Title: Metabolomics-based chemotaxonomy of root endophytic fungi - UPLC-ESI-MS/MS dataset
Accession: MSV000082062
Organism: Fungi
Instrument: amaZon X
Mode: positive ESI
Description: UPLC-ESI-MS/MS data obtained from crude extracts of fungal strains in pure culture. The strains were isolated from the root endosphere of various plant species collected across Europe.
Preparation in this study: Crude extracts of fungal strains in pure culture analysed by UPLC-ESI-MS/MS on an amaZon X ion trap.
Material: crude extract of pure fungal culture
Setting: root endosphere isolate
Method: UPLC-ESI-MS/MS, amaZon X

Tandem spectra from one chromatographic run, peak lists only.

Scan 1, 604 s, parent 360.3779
130.0434/4
170.0429/5
175.1537/28
177.1452/8
186.0580/9
205.2084/4
332.1906/31
333.1982/7
342.1673/100
343.1615/26

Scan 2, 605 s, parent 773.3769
413.1449/26
414.1523/26
415.1425/16
596.1431/11
597.1353/10
598.1359/15
599.1722/11
609.1207/45
610.1453/42
713.2731/31
714.2952/14
724.2941/16
725.2526/17
742.2588/100
743.2515/93
744.2312/27
754.2422/13
755.3153/19

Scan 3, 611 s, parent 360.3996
175.1207/27
176.1140/4
177.1929/11
186.0529/6
332.2026/31
333.1901/8
342.1877/100
343.1857/24

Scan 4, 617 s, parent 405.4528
345.2047/100
346.2037/23
374.1309/20

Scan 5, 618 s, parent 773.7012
413.0873/16
414.0972/14
415.1598/8
416.1385/18
596.0686/7
598.1598/9
609.1494/31
610.1183/22
611.1758/8
713.2520/18
724.2467/8
725.3281/11
742.2619/100
743.2369/71
744.2337/25
745.2410/6
754.2892/8
755.2667/7

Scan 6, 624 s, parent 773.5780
413.1278/21
414.0845/15
415.0906/12
416.0805/12
596.1482/9
598.0833/12
609.0925/34
610.1387/29
611.1514/9
713.2226/12
724.2825/9
741.2977/9
742.2924/100
743.2675/63
744.2910/16
745.2642/8
754.2895/11
755.2660/12

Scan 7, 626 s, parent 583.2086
523.0945/5
540.1537/8
541.0741/100
542.0513/29
543.0493/5
551.0634/11
565.0160/31
566.0146/11

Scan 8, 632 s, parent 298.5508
109.1465/17
136.1424/20
144.1155/20
186.0799/28
198.9593/31
227.1468/29
236.9282/20
243.1476/16
245.1149/16
255.9720/55
263.1229/36
270.1155/26
278.9930/34
279.2034/26
280.0437/19
280.2562/27
283.0329/100
284.9909/21

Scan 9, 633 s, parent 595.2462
297.1011/10
298.0557/100
299.0338/18

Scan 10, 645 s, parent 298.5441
113.0532/19
178.1465/8
180.0827/5
183.0675/100
186.2093/21
199.0478/4
233.1453/8
239.0219/23
243.2183/33
265.9593/15
268.2269/61
279.1043/20
280.1155/22
281.0515/15
282.2116/19

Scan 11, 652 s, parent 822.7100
384.1321/35
400.1540/31
433.2676/23
435.3545/13
545.1925/15
561.1909/22
563.1763/14
645.2669/24
661.2123/47
662.2585/19
663.2600/62
725.4011/13
741.4070/15
743.5658/39
764.2834/100
765.2844/53
766.3415/17
820.4328/13

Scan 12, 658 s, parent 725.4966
405.3169/29
417.2807/5
423.2901/46
424.3603/8
435.2668/100
436.3264/17
453.2728/47
454.2665/6
677.1279/13
677.4221/9
694.5578/6
695.4301/69
695.9460/8
696.4240/36
705.3970/6
707.1956/12
707.5004/6
708.3954/6
